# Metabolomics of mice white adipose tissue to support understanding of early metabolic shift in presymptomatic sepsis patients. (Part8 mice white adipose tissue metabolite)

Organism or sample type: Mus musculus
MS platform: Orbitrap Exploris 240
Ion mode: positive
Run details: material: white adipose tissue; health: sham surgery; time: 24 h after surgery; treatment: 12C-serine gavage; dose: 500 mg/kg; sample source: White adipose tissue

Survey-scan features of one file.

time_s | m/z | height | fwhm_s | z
798 | 315.253 | 6.1e4 | 8 | -
798 | 320.920 | 6.1e4 | 17 | -
798 | 128.964 | 5.6e4 | 6 | -
798 | 664.662 | 5.5e4 | 7 | -
799 | 200.165 | 6.3e4 | 30 | -
799 | 573.358 | 6.0e4 | 4 | -
799 | 237.221 | 5.7e4 | 6 | -
800 | 540.447 | 2.9e5 | 10 | -
800 | 656.494 | 6.7e4 | 6 | -
800 | 350.947 | 1.2e5 | 196 | -
800 | 135.969 | 6.5e4 | 25 | -
800 | 185.154 | 6.2e4 | 11 | -
800 | 207.138 | 6.2e4 | 5 | -
800 | 513.823 | 5.4e4 | 6 | -
801 | 518.813 | 7.3e4 | 28 | -
801 | 148.977 | 5.4e4 | 5 | -
801 | 114.066 | 5.4e4 | 14 | -
802 | 469.296 | 8.3e4 | 47 | -
802 | 315.134 | 7.8e4 | 48 | -
802 | 225.185 | 7.3e4 | 55 | -
802 | 267.268 | 5.8e4 | 10 | -
803 | 376.819 | 7.0e4 | 12 | -
803 | 119.086 | 5.6e4 | 6 | -
804 | 521.828 | 9.9e4 | 27 | -
804 | 190.988 | 9.1e4 | 64 | -
804 | 143.070 | 8.1e4 | 72 | -
804 | 543.842 | 7.7e4 | 20 | -
804 | 446.802 | 6.7e4 | 25 | -
804 | 336.326 | 5.8e4 | 11 | -
804 | 184.144 | 5.7e4 | 10 | -
804 | 608.386 | 5.7e4 | 9 | -
804 | 452.394 | 2.0e5 | 11 | 1
804 | 184.133 | 5.8e4 | 11 | -
804 | 218.211 | 5.7e4 | 7 | -
805 | 496.421 | 2.6e5 | 10 | 1
805 | 512.416 | 6.9e4 | 45 | -
805 | 183.174 | 6.5e4 | 22 | -
805 | 434.852 | 6.4e4 | 28 | -
805 | 330.009 | 5.9e4 | 14 | -
805 | 719.702 | 5.6e4 | 10 | -
805 | 422.311 | 5.5e4 | 3 | -
805 | 158.118 | 5.5e4 | 7 | -
806 | 522.753 | 6.8e4 | 24 | -
806 | 491.309 | 7.4e4 | 6 | -
806 | 106.086 | 6.6e4 | 18 | -
806 | 716.437 | 5.9e4 | 32 | -
807 | 168.102 | 6.8e4 | 14 | -
807 | 311.294 | 5.7e4 | 12 | -
807 | 804.489 | 5.6e4 | 7 | -
808 | 612.468 | 9.3e4 | 11 | -
808 | 258.214 | 7.7e4 | 63 | -
808 | 347.125 | 7.0e4 | 14 | -
808 | 185.154 | 6.4e4 | 10 | -
808 | 481.891 | 5.9e4 | 6 | -
808 | 348.311 | 5.7e4 | 5 | -
808 | 119.086 | 6.5e4 | 11 | -
808 | 470.812 | 6.5e4 | 24 | -
809 | 408.368 | 1.1e5 | 13 | -
809 | 256.300 | 5.9e4 | 10 | -
810 | 85.101 | 6.7e4 | 11 | -
810 | 152.969 | 6.6e4 | 13 | -
810 | 514.790 | 5.3e4 | 10 | -
810 | 335.279 | 5.9e4 | 7 | -
812 | 568.442 | 1.1e5 | 16 | -
812 | 423.275 | 7.4e4 | 6 | -
812 | 244.227 | 6.6e4 | 16 | -
812 | 196.126 | 6.4e4 | 7 | -
812 | 184.144 | 5.8e4 | 6 | -
812 | 328.011 | 5.5e4 | 19 | -
812 | 427.392 | 1.9e5 | 6 | -
812 | 125.032 | 7.5e4 | 14 | -
812 | 270.279 | 6.9e4 | 5 | -
812 | 129.048 | 6.4e4 | 23 | -
812 | 181.987 | 6.4e4 | 17 | -
812 | 144.102 | 6.2e4 | 8 | -
812 | 445.288 | 5.9e4 | 7 | -
812 | 601.374 | 5.9e4 | 3 | -
812 | 184.133 | 5.7e4 | 3 | -
812 | 163.112 | 5.6e4 | 5 | -
812 | 308.280 | 5.6e4 | 6 | -
812 | 448.350 | 5.3e4 | 3 | -
813 | 163.075 | 7.0e4 | 9 | -
813 | 380.301 | 6.6e4 | 10 | -
813 | 573.358 | 6.2e4 | 6 | -
814 | 253.946 | 6.9e4 | 9 | -
814 | 365.303 | 6.8e4 | 32 | -
814 | 551.344 | 5.9e4 | 7 | -
814 | 303.289 | 1.4e5 | 12 | -
814 | 229.143 | 7.1e4 | 24 | -
814 | 518.812 | 6.7e4 | 5 | -
815 | 332.289 | 6.3e4 | 16 | -
815 | 215.126 | 6.3e4 | 16 | -
816 | 760.582 | 9.5e4 | 16 | -
816 | 446.802 | 6.9e4 | 41 | -
816 | 760.464 | 9.5e4 | 12 | -
816 | 136.990 | 8.5e4 | 62 | -
816 | 103.075 | 6.8e4 | 19 | -
816 | 313.177 | 6.5e4 | 5 | -
817 | 524.415 | 1.2e5 | 9 | -
817 | 481.891 | 7.4e4 | 18 | -
